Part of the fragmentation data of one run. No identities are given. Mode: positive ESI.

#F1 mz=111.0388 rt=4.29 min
'87.0038','10000' '88.0232','9551' '89.0918','1504' '90.0099','3384' '94.0668','3232'
'97.0270','6313' '98.8603','1128' '99.0135','3384' '106.0354','10000' '107.0163','5488'

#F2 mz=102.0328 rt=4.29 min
'79.0172','10000' '84.0076','847' '84.9579','902' '88.0223','5176' '91.0260','3518'
'91.0447','1142' '92.0415','1437' '97.0278','5522' '100.0323','2634' '102.0345','1179'

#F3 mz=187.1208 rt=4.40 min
'108.0906','4636' '117.0455','4023' '129.0935','2849' '146.0313','2961' '163.1143','6929'
'164.0816','3574' '165.9844','3074' '169.1215','2905' '174.0016','3296' '187.1170','10000'

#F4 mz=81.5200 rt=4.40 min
'79.0203','8965' '79.0392','10000' '79.0764','6553' '79.1029','6895'

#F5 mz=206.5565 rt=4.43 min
'105.0348','9424' '112.1191','5000' '146.0002','6147' '163.0342','4753' '170.0927','6475'
'182.9737','4673' '183.0947','5000' '183.1477','10000' '195.0501','8936' '203.1185','5493'

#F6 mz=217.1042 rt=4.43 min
'105.0339','9131' '106.0377','6196' '174.9393','6412' '175.0997','6523' '183.1001','6739'
'184.0942','6196' '197.0091','10000' '201.0948','8367' '203.7708','8694' '204.0575','8151'

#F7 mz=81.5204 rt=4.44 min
'79.0187','10000' '79.5191','6001'

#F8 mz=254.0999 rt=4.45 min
'134.9668','3804' '163.0726','4341' '169.1320','2781' '172.0985','4536' '217.0937','2781'
'227.0570','2927' '234.1215','3074' '238.1236','3318' '240.1251','3755' '254.0968','10000'

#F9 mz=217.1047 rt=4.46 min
'105.0331','5303' '137.1001','4546' '157.1205','5078' '172.0716','5229' '186.0524','4622'
'195.0453','5532' '197.0163','6592' '207.0591','4849' '215.0201','7119' '217.1063','10000'

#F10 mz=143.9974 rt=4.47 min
'84.9596','10000' '85.0642','2411' '97.9885','2722' '102.9706','2233' '104.0061','2322'
'122.0213','3928' '125.9815','2544' '127.0953','2322' '133.0402','2856' '143.9938','3259'

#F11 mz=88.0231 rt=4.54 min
'79.0181','10000' '85.5178','9707'

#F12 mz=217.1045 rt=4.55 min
'105.0324','5708' '150.0713','3098' '160.9920','5869' '172.0976','3533' '180.1339','3206'
'183.0731','3369' '193.0236','3423' '195.0507','8589' '207.0132','3533' '217.1051','10000'

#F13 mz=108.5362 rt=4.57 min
'87.0042','6973' '93.0591','6577' '97.0266','10000' '106.0334','8027'

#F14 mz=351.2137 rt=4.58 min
'87.0451','1941' '101.0949','1705' '123.1127','1824' '209.0262','1736' '223.0602','1794'
'291.2731','1736' '295.1405','1882' '298.1539','1882' '310.1854','1794' '351.2117','10000'

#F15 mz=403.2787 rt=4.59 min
'97.0658','914' '189.0473','886' '213.0959','929' '226.2158','10000' '227.2216','1945'
'285.0665','914' '311.2228','958' '320.1776','871' '343.1481','914' '396.7097','972'

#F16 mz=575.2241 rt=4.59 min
'112.9289','1186' '261.1107','1498' '294.1440','1357' '337.1052','10000' '338.1118','2372'
'339.1153','1498' '365.1390','2808' '366.1464','1279' '436.4996','1092' '567.7127','1123'

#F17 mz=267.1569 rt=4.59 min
'109.0685','3765' '111.1192','3596' '159.0527','3540' '209.1210','3652' '235.0897','4158'
'249.0892','4102' '249.1539','3596' '250.1554','4045' '257.1391','4382' '267.1588','10000'

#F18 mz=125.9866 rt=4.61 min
'81.0278','1908' '83.0592','3359' '84.9592','10000' '102.9707','3435' '114.9536','1603'
'120.9866','5269' '124.0521','840'

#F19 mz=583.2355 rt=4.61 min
'179.1081','2625' '201.1269','2856' '267.1571','3591' '268.1615','3899' '367.1429','2856'
'403.1668','5176' '414.1001','2742' '518.2788','2664' '523.2130','3013' '583.2371','10000'

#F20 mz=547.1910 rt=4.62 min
'101.0750','1541' '205.1011','1697' '233.0776','3081' '337.1046','10000' '338.1052','2925'
'348.6578','1786' '378.0417','1786' '386.0157','1920' '411.1703','1652' '461.1036','1517'

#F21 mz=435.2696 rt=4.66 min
'233.0728','1786' '277.0834','1760' '277.1562','1582' '290.1068','1505' '295.1984','1556'
'355.1413','1938' '379.2252','1479' '389.2329','1428' '433.2364','2219' '435.2711','10000'

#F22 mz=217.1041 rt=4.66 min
'105.0330','10000' '106.0375','2959' '173.1110','3164' '178.9989','3010' '183.1321','3367'
'195.0527','3726' '200.0752','3623' '204.0516','7144' '215.0214','6069' '217.1009','6890'

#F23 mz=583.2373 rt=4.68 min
'117.0972','3347' '169.0620','2988' '230.1017','3267' '265.1484','4104' '337.1036','6372'
'401.2924','2749' '523.2149','3665' '532.5515','3147' '581.3569','2949' '583.2301','10000'

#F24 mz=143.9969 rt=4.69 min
'85.9633','4546' '89.0618','3052' '101.0289','3960' '101.9764','3442' '103.0778','3181'
'104.0082','3376' '121.9651','3572' '122.0191','6431' '125.9860','10000' '143.9982','4609'

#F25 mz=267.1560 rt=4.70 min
'91.0543','3101' '95.0869','3208' '152.0677','2781' '172.0954','3101' '173.0876','3101'
'212.1074','2996' '218.1201','3477' '246.0798','2942' '250.8181','3262' '267.1543','10000'

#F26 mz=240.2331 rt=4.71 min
'95.0878','1400' '105.0341','1930' '117.0972','722' '163.0760','2832' '163.1006','937'
'164.0807','1005' '164.9844','722' '195.1233','745' '200.1288','756' '240.2329','10000'

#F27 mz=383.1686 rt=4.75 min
'90.9519','5166' '105.0327','5000' '193.1646','5000' '238.8881','5332' '273.1462','5498'
'296.0499','5000' '337.1202','6084' '343.1814','5498' '368.1264','4666' '383.1651','10000'

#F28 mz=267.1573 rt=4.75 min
'95.0867','2255' '165.0866','2622' '185.1287','2788' '231.1436','2255' '235.1112','2747'
'239.1033','2255' '246.0798','2500' '249.1425','2255' '251.1772','2500' '267.1581','10000'

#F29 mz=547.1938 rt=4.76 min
'163.0823','2617' '203.1241','2803' '227.9566','2617' '233.0742','3738' '261.1077','2399'
'267.1792','2212' '337.1065','10000' '338.1102','2461' '436.7656','2150' '463.1294','2274'

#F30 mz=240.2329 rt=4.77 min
'105.0335','3928' '142.1580','2371' '163.0738','7437' '164.0827','3181' '166.1356','2371'
'172.1012','2208' '193.1175','1818' '194.1246','1884' '201.1200','2078' '240.2336','10000'

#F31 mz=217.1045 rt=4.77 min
'105.0332','10000' '116.0689','3621' '136.0707','4233' '179.0031','4172' '186.0472','3435'
'196.0490','3926' '197.0144','3557' '200.0669','3435' '204.0567','4846' '217.1058','8345'

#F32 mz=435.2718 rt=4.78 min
'208.1332','1190' '233.0821','1337' '237.0876','1483' '315.0118','1227' '333.1979','1483'
'346.6633','1410' '352.1374','1373' '373.2173','1208' '433.2541','2325' '435.2716','10000'

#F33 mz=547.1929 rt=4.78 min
'125.0995','1188' '193.0568','1229' '197.0161','1792' '233.0767','1937' '279.2556','1333'
'337.1027','10000' '338.1060','1625' '453.0952','1271' '545.2986','2104' '545.3345','1792'

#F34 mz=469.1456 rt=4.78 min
'171.0871','2725' '211.0634','3074' '214.1304','2412' '226.0993','2568' '261.1065','6577'
'308.2172','3191' '313.0458','2646' '337.0982','3774' '445.6900','2725' '469.1483','10000'

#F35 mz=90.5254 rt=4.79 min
'79.0185','7222' '87.0061','5903' '88.0234','10000' '88.0534','1111'

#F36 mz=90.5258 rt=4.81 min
'79.0181','4292' '88.0242','10000' '88.0609','674' '88.0814','497'

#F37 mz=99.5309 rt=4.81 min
'79.0147','10000' '82.0152','5605' '88.0198','4741' '97.0275','5259' '97.9866','3965'

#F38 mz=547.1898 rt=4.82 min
'132.1040','1443' '166.0843','1226' '233.0798','3440' '288.9331','1226' '289.1393','1680'
'335.1844','1720' '337.1057','10000' '338.1069','2134' '545.2546','1305' '545.3668','1680'

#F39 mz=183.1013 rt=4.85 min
'84.9616','4634' '113.9665','5039' '126.0619','5205' '131.9769','5527' '137.1024','5366'
'141.9603','10000' '142.9590','4714' '150.0810','6177' '159.9691','4797' '172.9724','5854'

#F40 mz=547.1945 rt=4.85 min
'85.0679','1204' '131.0891','1282' '233.0817','2117' '337.1062','10000' '337.1580','1359'
'338.1076','2932' '351.1866','1185' '412.1584','1185' '509.2655','1359' '529.0931','1359'

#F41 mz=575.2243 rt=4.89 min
'197.1305','1360' '225.1167','1422' '261.1103','6841' '262.1136','2866' '337.1033','10000'
'339.1071','2301' '365.1345','3662' '395.1666','1381' '437.6841','1401' '572.3121','1862'

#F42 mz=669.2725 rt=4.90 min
'171.1196','2585' '174.1091','1938' '356.2044','3169' '432.2480','2031' '498.0794','1969'
'549.2328','3169' '559.2881','2307' '586.0490','2031' '609.2518','4678' '669.2751','10000'

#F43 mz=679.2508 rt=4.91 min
'335.1974','1334' '337.1059','4917' '338.1073','1740' '339.1125','1289' '364.7771','1140'
'365.1357','10000' '366.1383','3284' '366.1938','1274' '629.3591','1094' '676.3671','1229'

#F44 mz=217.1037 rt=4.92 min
'105.0303','4189' '119.0437','3398' '121.0434','2332' '146.0650','2568' '181.0638','2490'
'184.0806','2847' '194.1052','2372' '207.0549','3201' '215.0216','4031' '217.1057','10000'

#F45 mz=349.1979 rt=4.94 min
'123.0797','1646' '149.0574','1898' '181.0558','1836' '226.1142','2025' '245.0641','2089'
'304.1053','2405' '319.0865','1614' '347.1861','1868' '347.6747','1898' '349.1949','10000'

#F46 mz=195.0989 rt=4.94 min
'128.0678','5522' '136.0721','10000' '136.0916','4546' '139.1282','4407' '159.1155','4824'
'172.0950','4265' '177.0228','4336' '182.1167','4336' '193.1093','4614' '195.1012','5312'

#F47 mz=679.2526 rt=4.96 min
'321.1067','1231' '337.1055','6001' '338.1121','1534' '339.1054','1248' '365.1382','10000'
'366.1381','3997' '366.9653','1079' '367.1445','1500' '380.1369','1214' '622.1721','1079'

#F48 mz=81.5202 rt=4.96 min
'79.0220','10000'

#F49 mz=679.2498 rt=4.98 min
'337.1058','6401' '338.1062','1022' '350.2631','940' '365.1359','10000' '366.1405','2629'
'428.0996','981' '455.7735','1063' '511.1875','981' '525.2745','1090' '619.0071','1117'

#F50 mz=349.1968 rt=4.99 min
'93.0706','8169' '105.0325','9438' '143.0934','7886' '165.0916','8169' '184.0562','7886'
'215.0419','8169' '227.0538','8311' '258.1091','10000' '289.1493','8169' '349.1950','8872'

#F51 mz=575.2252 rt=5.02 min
'195.0981','1361' '261.1085','4622' '275.0883','1361' '288.1531','1339' '334.1952','1428'
'337.1055','10000' '365.1351','3862' '416.7769','1361' '433.0009','1517' '524.6302','1384'

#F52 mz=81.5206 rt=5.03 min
'79.0176','10000' '79.5190','3792'

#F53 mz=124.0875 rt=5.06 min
'84.0552','2039' '119.0243','828' '124.0895','10000'

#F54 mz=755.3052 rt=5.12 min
'187.1604','1714' '205.1324','1658' '297.1490','1658' '441.2020','1658' '444.1217','1829'
'458.6605','1628' '462.0903','1686' '696.2836','2600' '708.7576','1829' '755.3075','10000'

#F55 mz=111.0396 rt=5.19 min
'77.9840','410' '88.0233','7295' '89.0206','5327' '90.8912','1394' '97.0283','10000'
'97.9925','5493' '99.0136','4836' '101.1209','2213' '109.0353','5244'

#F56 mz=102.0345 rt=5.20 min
'79.0182','4351' '84.9561','634' '88.0234','10000' '88.0683','438' '90.0723','710'
'91.0258','861' '91.9481','423' '97.0309','1993' '100.0331','952'

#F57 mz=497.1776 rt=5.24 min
'149.1010','2184' '153.0943','2089' '167.0697','2025' '233.0800','2690' '261.1077','3196'
'266.1401','2216' '298.1367','2247' '337.1064','2722' '494.8192','2025' '497.1749','10000'

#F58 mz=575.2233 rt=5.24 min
'125.0928','1938' '233.0751','2247' '337.1043','10000' '338.1046','3035' '365.1331','5869'
'366.1371','4326' '391.2519','2079' '403.2505','2219' '405.2372','2051' '491.1596','1882'

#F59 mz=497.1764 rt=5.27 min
'172.0950','2090' '254.1034','1318' '261.1183','1808' '261.1544','1318' '277.0655','1600'
'281.2526','1262' '337.1079','1506' '453.7260','1281' '464.3795','1450' '497.1817','10000'

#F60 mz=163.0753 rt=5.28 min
'84.9616','2467' '105.0338','4417' '110.9767','3701' '113.9623','2598' '144.0034','2922'
'148.0831','3442' '151.9794','4417' '155.9761','3442' '160.0774','2986' '163.0735','10000'

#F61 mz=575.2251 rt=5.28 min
'143.0102','1890' '261.1096','7915' '268.2590','2280' '305.9629','2345' '337.1031','10000'
'337.9053','2183' '338.1094','4136' '339.1930','2280' '365.1321','6416' '486.9255','1890'

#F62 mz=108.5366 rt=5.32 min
'79.0198','4194' '95.0296','581' '97.0298','10000' '98.0142','3547'

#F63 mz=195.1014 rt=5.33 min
'136.0726','10000' '153.1115','3203' '167.0724','8760' '168.0658','1896' '168.0838','3464'
'171.9620','3333' '174.0777','3137' '175.0786','3398' '176.0955','3464' '195.1051','5488'

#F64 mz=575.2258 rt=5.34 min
'139.0555','1194' '228.1247','1070' '233.0761','1147' '261.1110','4604' '307.0699','992'
'337.1047','10000' '365.1340','3350' '410.2636','1085' '504.2932','1024' '528.1243','1101'

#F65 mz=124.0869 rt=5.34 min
'107.0596','1887' '124.0875','10000'

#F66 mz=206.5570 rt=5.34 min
'105.0307','7466' '109.0955','7324' '123.0399','7607' '144.0014','7607' '160.1076','9575'
'165.1198','7183' '178.9998','10000' '188.0509','8027' '197.0106','9438' '204.0546','8452'

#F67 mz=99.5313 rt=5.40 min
'79.0622','1111' '88.0217','5254' '97.0265','10000' '97.0521','1818' '98.0063','7070'

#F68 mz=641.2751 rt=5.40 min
'199.1508','2074' '259.1675','3059' '298.9989','2021' '341.1643','2632' '401.1991','1995'
'521.2298','2500' '541.6053','2021' '581.2569','4016' '582.2662','3218' '641.2759','10000'

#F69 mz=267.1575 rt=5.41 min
'97.0638','1494' '123.1458','1747' '166.0843','1646' '175.0338','1646' '185.1313','1620'
'186.1113','2329' '212.1479','1697' '230.1320','1823' '239.1462','1620' '267.1564','10000'

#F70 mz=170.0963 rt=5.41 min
'117.0219','2515' '128.0250','3574' '129.8627','3408' '130.0055','2681' '143.9986','5308'
'148.1896','4023' '159.0577','3464' '167.0131','3296' '168.0940','3184' '170.0972','10000'

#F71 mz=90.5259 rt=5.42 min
'79.0181','6924' '88.0239','10000'

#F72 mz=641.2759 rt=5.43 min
'181.1189','1213' '199.1470','1442' '259.1835','1863' '279.1924','1335' '362.0217','1459'
'401.1842','1354' '461.2152','1827' '521.2343','1266' '581.2559','2776' '641.2748','10000'

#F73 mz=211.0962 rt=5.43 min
'91.0676','3850' '105.0355','10000' '149.0615','8564' '149.0962','3218' '153.0918','2932'
'158.0838','3562' '166.1279','3333' '176.0295','4885' '205.1039','3047' '211.0922','5459'

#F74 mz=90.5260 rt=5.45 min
'79.0216','3955' '79.8829','989' '82.9306','2417' '85.1102','275' '88.0235','10000'

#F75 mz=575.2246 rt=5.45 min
'240.8742','1458' '249.0485','1909' '261.1118','4397' '337.1050','10000' '337.1566','1859'
'338.1102','2136' '365.1388','7485' '366.1414','2186' '394.0767','1658' '440.9180','1508'

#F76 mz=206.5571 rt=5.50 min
'93.0726','901' '105.0333','10000' '106.0357','2291' '160.9933','3948' '162.0102','874'
'179.0020','2397' '180.0049','1152' '195.0479','2067' '197.0136','1881' '204.0526','2106'

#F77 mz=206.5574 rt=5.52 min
'105.0338','10000' '106.0366','1790' '160.9898','3647' '179.0027','3088' '184.1896','1326'
'195.0486','3457' '196.0553','1503' '197.0117','3689' '198.0137','1434' '204.0536','1613'

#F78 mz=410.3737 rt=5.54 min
'109.1018','1148' '179.1454','1057' '333.3075','930' '338.3405','2181' '348.3298','1642'
'350.3430','1033' '376.3206','1733' '376.3678','941' '377.3372','1194' '410.3760','10000'

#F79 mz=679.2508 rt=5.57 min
'160.9969','637' '283.7020','703' '337.1050','9756' '338.1092','2285' '364.7924','749'
'365.1372','10000' '366.1405','2668' '367.1418','684' '371.0845','759' '456.6912','731'

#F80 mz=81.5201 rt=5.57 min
'79.0149','10000'

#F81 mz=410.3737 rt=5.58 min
'316.3079','896' '321.3061','981' '333.3163','1381' '338.3421','1477' '348.3228','1768'
'350.3390','1077' '376.3197','1925' '377.3224','1344' '393.3710','1356' '410.3731','10000'

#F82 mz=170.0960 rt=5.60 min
'85.1027','1196' '93.0514','1006' '97.1010','987' '107.9583','645' '125.0949','588'
'135.1168','1082' '139.0460','1044' '159.0401','835' '164.0433','1157' '170.0956','10000'

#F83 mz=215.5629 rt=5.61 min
'105.0366','8000' '106.0396','8855' '153.0253','9000' '156.1796','10000' '173.1476','8000'
'196.9909','8425' '198.1534','8570' '202.1079','8570' '205.1180','7715' '213.1451','10000'

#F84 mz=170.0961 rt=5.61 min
'84.9542','1114' '92.0491','1088' '93.0572','1512' '100.0262','1353' '128.0204','1406'
'147.0493','1167' '148.0951','1088' '149.9664','1698' '158.1437','743' '170.0967','10000'

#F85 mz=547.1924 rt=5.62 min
'233.0773','1791' '297.1863','901' '332.1879','767' '337.1038','10000' '365.1490','816'
'366.1641','755' '376.1688','779' '407.0553','1997' '462.7097','792' '513.0546','816'

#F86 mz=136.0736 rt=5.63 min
'88.0310','2681' '94.0668','1620' '126.0017','838' '126.0463','4023' '130.0894','3127'
'136.0739','10000'

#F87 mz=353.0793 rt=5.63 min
'96.0908','5171' '133.1045','6206' '139.1117','5430' '149.0621','5000' '236.1578','5171'
'240.0848','6206' '279.1525','5000' '331.3086','5259' '351.2112','10000' '353.0826','6812'

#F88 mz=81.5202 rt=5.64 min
'79.0178','10000'

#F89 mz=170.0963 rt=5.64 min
'84.9634','1417' '86.9598','1833' '111.0458','1444' '132.0446','1917' '135.0798','1862'
'138.0655','1694' '152.0995','1361' '160.0044','1444' '168.0708','1444' '170.0960','10000'

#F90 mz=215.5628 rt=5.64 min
'105.0327','6899' '126.0686','6802' '129.0032','10000' '143.9962','6099' '160.1075','4900'
'173.1609','5498' '178.9964','4399' '199.8363','5498' '205.0896','4800' '207.0823','6499'

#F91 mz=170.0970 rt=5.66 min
'81.9071','1345' '86.9616','1187' '93.0575','1556' '99.0483','2085' '102.0205','1451'
'105.0347','1688' '135.1214','1055' '152.0652','1425' '168.0785','818' '170.0990','10000'

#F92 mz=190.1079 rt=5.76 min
'87.0415','3957' '105.9742','2500' '115.0048','4029' '123.0599','2917' '125.9616','4166'
'130.0860','10000' '131.0960','3404' '160.1178','3682' '167.0673','4097' '173.0537','2708'

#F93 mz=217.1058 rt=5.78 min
'126.0619','3052' '152.0799','4124' '172.0975','3333' '178.1116','3220' '195.0498','3843'
'196.1241','3672' '205.1266','3728' '209.0663','3899' '215.0287','3616' '217.1054','10000'

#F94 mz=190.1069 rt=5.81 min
'87.0470','2515' '130.0844','10000' '143.9964','2742' '149.9398','2915' '166.9747','2915'
'167.9576','3030' '167.9762','7944' '172.9516','2856' '178.0533','3542' '190.1096','5142'

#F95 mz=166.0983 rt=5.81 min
'84.9596','5825' '105.0331','3513' '124.0862','5093' '125.9873','4209' '142.9818','1582'
'143.9960','1677' '148.0009','1582' '148.0849','3037' '151.9967','1519' '166.0965','10000'

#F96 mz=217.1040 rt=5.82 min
'105.0341','3025' '158.0063','3384' '159.0527','3538' '179.0025','2717' '185.1043','3435'
'186.1119','2922' '195.0496','3384' '197.0109','2717' '206.1330','3948' '217.1033','10000'

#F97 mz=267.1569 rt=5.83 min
'105.0653','2551' '109.1017','2386' '111.1129','2715' '123.0862','2634' '172.0950','3374'
'186.1092','2881' '204.1454','2593' '207.0990','2346' '215.0886','2510' '267.1579','10000'

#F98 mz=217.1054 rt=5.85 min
'98.0004','1593' '105.0325','4033' '186.1037','4136' '194.1118','1967' '195.0516','2068'
'195.1140','1967' '198.0443','2034' '204.0573','2238' '206.1101','1898' '217.1056','10000'

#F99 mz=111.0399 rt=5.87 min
'78.9102','2954' '87.0053','4429' '87.0543','604' '88.0067','3088' '88.0216','3088'
'88.0422','1410' '97.0280','10000' '99.0107','3223' '100.0202','3489' '106.0334','3223'

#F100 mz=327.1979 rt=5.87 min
'113.0620','10000' '181.0877','8166' '268.0505','8166' '273.1525','10000' '283.0792','7743'
'283.1795','8732' '311.2155','8166' '311.2682','8029' '320.1490','8589' '325.2077','8732'

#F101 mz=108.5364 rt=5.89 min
'81.9376','6431' '87.0061','10000' '88.0216','9429'

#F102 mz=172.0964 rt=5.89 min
'84.0805','4900' '97.9866','7300' '107.0863','5100' '113.0662','4700' '114.0923','5400'
'131.0184','5100' '146.0408','5599' '150.0443','5999' '151.0689','5499' '172.0993','10000'

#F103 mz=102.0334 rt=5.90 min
'79.0176','6187' '79.0898','631' '84.9588','1389' '88.0233','10000' '97.0277','2727'
'97.1245','505' '100.0305','3333'

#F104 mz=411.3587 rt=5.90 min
'165.1733','2261' '325.0626','2197' '333.3107','1942' '347.0295','2389' '350.3386','2421'
'367.6722','2007' '368.6832','2325' '371.1627','2771' '376.3207','4778' '411.3583','10000'

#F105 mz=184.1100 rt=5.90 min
'87.0413','2305' '105.0326','6377' '123.0773','2798' '124.0475','3210' '136.9231','2634'
'143.9948','2469' '165.1001','3003' '169.0878','2140' '170.0639','2551' '184.1132','10000'

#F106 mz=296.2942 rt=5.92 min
'93.0668','8274' '95.0839','8764' '109.0997','6174' '160.0573','9876' '179.0096','9386'
'180.0246','6668' '231.2161','7037' '256.0786','6050' '257.2411','10000' '273.0115','7162'

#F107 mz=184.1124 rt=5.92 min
'97.0619','3496' '97.9675','5957' '137.0908','2896' '139.1071','3115' '143.9962','3333'
'161.0650','3169' '162.0098','3225' '165.0278','3442' '169.0001','3826' '184.1150','10000'

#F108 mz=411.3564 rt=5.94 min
'95.0859','3162' '159.0754','2605' '160.1228','2512' '278.2505','3022' '300.2036','3210'
'310.0981','2651' '363.2675','2883' '376.3227','4651' '393.3491','3860' '411.3570','10000'

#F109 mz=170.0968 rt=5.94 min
'92.0474','1854' '95.0859','1490' '97.9887','1423' '105.0368','1357' '107.0864','1821'
'109.0976','1655' '129.0146','1821' '139.0626','1458' '167.0492','1755' '170.0958','10000'

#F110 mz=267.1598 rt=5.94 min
'98.9851','4690' '127.1179','2617' '146.1083','2546' '168.1096','2218' '186.1150','2874'
'204.0944','1927' '211.1061','2727' '233.0883','2000' '249.1455','2036' '267.1560','10000'

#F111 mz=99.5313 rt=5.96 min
'77.9980','5356' '79.0180','5981' '88.0206','6069' '96.9463','1964' '97.0266','10000'
'98.0181','3750'

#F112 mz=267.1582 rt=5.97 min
'161.0044','2751' '186.1092','3799' '208.2163','3188' '209.0693','2576' '212.1450','2314'
'214.1420','3101' '230.1470','2751' '232.8605','2358' '253.7232','2445' '267.1548','10000'

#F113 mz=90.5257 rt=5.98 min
'79.0180','6533' '88.0235','10000' '89.0018','1559'

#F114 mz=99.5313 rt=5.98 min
'79.0198','5225' '82.0179','5000' '88.0042','4402' '88.0217','10000' '97.0090','4478'
'97.0266','6494'

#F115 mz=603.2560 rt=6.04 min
'187.0298','1188' '261.1098','6636' '262.1162','1584' '263.1096','1544' '339.9439','1129'
'365.1353','10000' '366.1419','5127' '546.2328','1208' '549.5369','1149' '601.3130','1445'

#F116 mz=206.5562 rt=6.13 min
'105.0327','10000' '125.9865','4285' '144.0011','4666' '165.1198','4570' '185.0259','5332'
'186.0468','5811' '191.0948','4380' '195.0409','5620' '199.0698','4189' '204.0574','5903'

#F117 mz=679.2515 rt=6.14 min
'142.0916','466' '268.9630','415' '337.1053','10000' '338.1093','2333' '339.1132','422'
'349.1691','403' '365.1342','7964' '365.2063','473' '366.1405','2825' '656.5199','415'

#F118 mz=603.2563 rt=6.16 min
'204.1284','1414' '225.1496','1271' '242.1224','1209' '261.1118','4487' '262.1100','1476'
'264.1492','1598' '365.1346','10000' '366.1422','1763' '429.1248','1455' '524.1021','1292'

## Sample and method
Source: Homo sapiens
MS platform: maXis (Bruker Daltonics maXis series)
Preparation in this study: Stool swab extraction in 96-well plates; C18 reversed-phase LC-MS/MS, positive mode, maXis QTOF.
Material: human stool
Study: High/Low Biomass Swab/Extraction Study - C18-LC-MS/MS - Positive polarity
